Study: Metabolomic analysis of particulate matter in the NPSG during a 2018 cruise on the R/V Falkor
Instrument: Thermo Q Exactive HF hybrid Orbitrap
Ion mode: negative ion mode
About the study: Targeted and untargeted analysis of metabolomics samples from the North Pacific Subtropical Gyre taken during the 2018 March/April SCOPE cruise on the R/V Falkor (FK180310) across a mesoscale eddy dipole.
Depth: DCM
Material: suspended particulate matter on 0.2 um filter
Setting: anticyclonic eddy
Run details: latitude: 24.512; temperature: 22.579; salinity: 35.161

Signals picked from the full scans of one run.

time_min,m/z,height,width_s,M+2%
0.20,122.035,6.4e5,4,-
0.20,111.055,6.2e5,6,-
0.20,163.062,6.1e5,8,-
0.20,95.024,6.1e5,5,-
0.22,106.040,1.2e7,6,-
0.22,107.035,2.7e6,5,-
0.22,61.987,2.6e6,19,-
0.22,145.051,1.5e6,5,-
0.22,92.024,9.2e5,5,-
0.22,130.040,8.0e5,7,-
0.22,120.056,7.8e5,6,-
0.22,66.009,6.5e5,7,-
0.22,150.066,6.2e5,6,-
0.22,136.051,6.1e5,6,-
0.34,60.967,7.9e5,14,-
0.37,61.017,8.0e5,13,-
0.42,106.040,7.6e6,6,-
0.42,83.024,2.9e6,6,-
0.42,68.013,6.2e5,11,-
0.50,61.987,2.0e6,143,-
0.55,107.035,1.4e6,4,-
0.55,132.056,1.1e6,5,-
0.59,60.983,1.1e6,7,-
0.64,212.075,1.5e7,474,1
0.66,61.002,6.2e5,5,-
0.69,214.070,8.0e5,61,-
0.75,132.056,1.0e6,8,-
0.76,106.040,6.5e6,5,-
0.76,83.024,1.8e6,13,-
0.76,107.035,1.5e6,7,-
0.76,109.040,1.4e6,7,-
0.76,91.029,8.9e5,8,-
0.76,82.040,7.3e5,5,-
0.76,92.024,6.3e5,5,-
0.86,60.983,1.0e6,9,-
0.86,61.001,8.7e5,4,-
0.90,61.001,1.2e6,74,-
0.93,61.017,7.3e5,16,-
0.95,60.870,6.5e5,6,-
1.01,106.040,6.0e6,6,-
1.01,107.035,2.0e6,6,-
1.10,60.967,9.1e5,9,-
1.13,60.983,1.1e6,6,-
1.19,116.927,1.1e6,53,-
1.19,60.983,8.5e5,8,-
1.21,166.054,6.3e5,466,-
1.35,60.983,1.1e6,9,-
1.47,60.967,6.2e5,6,-
1.49,106.040,6.7e6,6,-
1.49,83.024,2.5e6,7,-
1.49,109.040,1.6e6,6,-
1.49,91.029,1.1e6,5,-
1.49,132.056,1.1e6,6,-
1.49,65.013,7.9e5,5,-
1.49,145.051,7.7e5,4,-
1.49,82.029,6.6e5,6,-
1.49,82.040,6.3e5,6,-
1.56,144.964,6.3e5,5,-
1.61,60.983,9.2e5,6,-
1.65,60.983,9.7e5,10,-
1.67,157.123,1.1e6,8,-
1.70,61.001,8.5e5,10,-
1.75,143.107,6.2e5,12,-
1.82,242.176,9.4e5,6,-
1.84,60.983,1.1e6,11,-
1.87,107.035,1.4e6,7,-
1.87,91.029,7.5e5,14,-
1.88,106.040,5.3e6,11,-
1.88,83.024,2.2e6,8,-
1.88,109.040,1.5e6,8,-
1.93,215.092,6.3e5,132,-
1.95,176.843,7.4e5,5,-
1.95,158.911,7.4e5,6,-
1.96,76.969,1.0e6,472,-
1.96,160.911,6.3e5,7,-
2.01,115.075,9.9e5,5,-
2.02,277.130,1.5e6,116,-
2.02,289.130,1.0e6,25,-
2.04,60.983,1.2e6,8,-
2.04,61.002,7.1e5,5,-
2.05,261.135,2.0e6,5,-
2.05,245.103,6.1e5,7,-
2.08,106.040,7.1e6,4,-
2.08,83.024,1.9e6,4,-
2.08,107.035,1.8e6,4,-
2.08,109.040,1.6e6,4,-
2.08,132.056,1.2e6,4,-
2.08,145.050,1.1e6,4,-
2.08,205.071,1.1e6,150,-
2.08,91.029,9.6e5,4,-
2.08,92.024,6.5e5,6,-
2.08,82.040,6.2e5,4,-
2.12,161.081,7.3e5,87,-
2.21,61.001,8.4e5,7,-
2.22,60.983,1.1e6,13,-
2.22,261.135,9.5e5,5,-
2.22,60.869,6.5e5,10,-
2.24,132.056,1.2e6,7,-
2.25,61.017,6.4e5,14,-
2.33,74.993,8.3e5,123,-
2.35,91.021,1.3e6,22,-
2.36,106.040,6.8e6,4,-
2.36,107.035,1.7e6,7,-
2.36,109.040,1.4e6,4,-
2.36,91.029,1.1e6,4,-
2.36,60.983,1.0e6,13,-
2.50,61.001,1.0e6,6,-
2.55,60.983,1.1e6,10,-
2.61,60.967,7.4e5,7,-
2.62,61.017,6.4e5,32,-
2.64,60.983,8.7e5,15,-
2.67,129.060,2.4e6,19,-
2.68,83.024,1.6e6,14,-
2.68,61.115,7.1e5,37,-
2.68,60.870,6.6e5,7,-
2.71,91.029,8.8e5,13,-
2.73,124.990,7.8e5,19,-
2.74,61.001,1.2e6,109,-
2.79,114.935,6.4e5,10,-
2.84,60.983,1.1e6,23,-
2.84,60.967,7.7e5,8,-
2.93,114.935,6.2e5,5,-
2.99,114.935,7.5e5,14,-
3.04,106.040,7.0e6,8,-
3.04,91.029,9.8e5,12,-
3.04,120.056,6.0e5,5,-
3.08,83.024,2.1e6,12,-
3.11,107.035,1.7e6,8,-
3.11,82.040,7.3e5,9,-
3.14,60.983,1.1e6,7,-
3.19,109.040,1.2e6,4,-
3.19,132.056,1.1e6,7,-
3.31,115.025,1.9e6,10,-
3.34,114.019,1.1e6,13,-
3.36,60.983,1.1e6,15,-
3.39,60.967,7.4e5,7,-
3.49,60.870,6.3e5,7,-
3.59,60.983,1.1e6,11,-
3.65,60.983,1.0e6,6,-
3.73,60.983,1.1e6,24,-
3.73,61.002,6.4e5,4,-
3.79,136.040,2.7e6,15,-
3.80,83.024,2.1e6,6,-
3.80,109.040,1.3e6,6,-
3.80,132.056,1.1e6,6,-
3.80,91.029,9.5e5,6,-
3.82,106.040,6.2e6,6,-
3.82,107.035,1.7e6,5,-
3.82,156.012,1.5e6,471,-
3.83,82.953,7.8e5,13,-
4.06,61.001,1.2e6,29,-
4.06,179.087,8.1e5,18,-
4.08,60.870,6.2e5,28,-
4.11,60.983,1.0e6,14,-
4.20,107.035,1.6e6,4,-
4.26,60.983,9.5e5,10,-
4.31,91.029,7.2e5,14,-
4.34,106.040,5.3e6,7,-
4.37,60.870,6.1e5,17,-
4.43,60.983,1.1e6,16,-
4.44,61.001,1.0e6,5,-
4.58,132.056,1.1e6,9,-
4.63,106.040,7.7e6,8,-
4.63,83.024,2.2e6,19,-
4.63,107.035,2.0e6,9,-
4.63,109.040,1.7e6,8,-
4.63,91.029,1.1e6,9,-
4.63,145.051,9.5e5,6,-
4.63,82.040,8.7e5,4,-
4.63,65.013,8.0e5,7,-
4.63,92.024,7.2e5,5,-
4.64,61.987,1.4e7,17,-
4.64,114.935,7.0e5,78,-
4.66,61.001,1.1e6,10,-
4.66,60.967,9.0e5,12,-
4.67,61.017,6.2e5,11,-
4.75,89.023,1.4e6,10,-
4.84,89.023,1.5e6,4,-
4.84,60.983,1.1e6,14,-
4.90,60.870,6.5e5,24,-
4.93,60.983,1.0e6,11,-
4.95,94.979,6.8e6,479,-
4.95,83.024,1.9e6,8,-
4.95,60.967,6.0e5,6,-
4.98,89.023,1.5e6,21,-
5.04,61.002,6.8e5,7,-
5.05,337.906,1.0e6,238,-
5.11,106.040,5.2e6,4,-
5.11,107.035,1.5e6,4,-
5.11,91.029,9.7e5,4,-
5.22,60.967,6.7e5,6,-
5.28,107.035,1.4e6,4,-
5.33,106.040,5.9e6,6,-
5.33,109.040,1.1e6,6,-
5.33,132.056,9.6e5,6,-
5.33,91.029,8.7e5,6,-
5.40,60.983,1.2e6,14,-
5.40,61.001,8.2e5,8,-
5.48,132.056,8.5e5,7,-
5.49,248.973,4.3e7,347,-
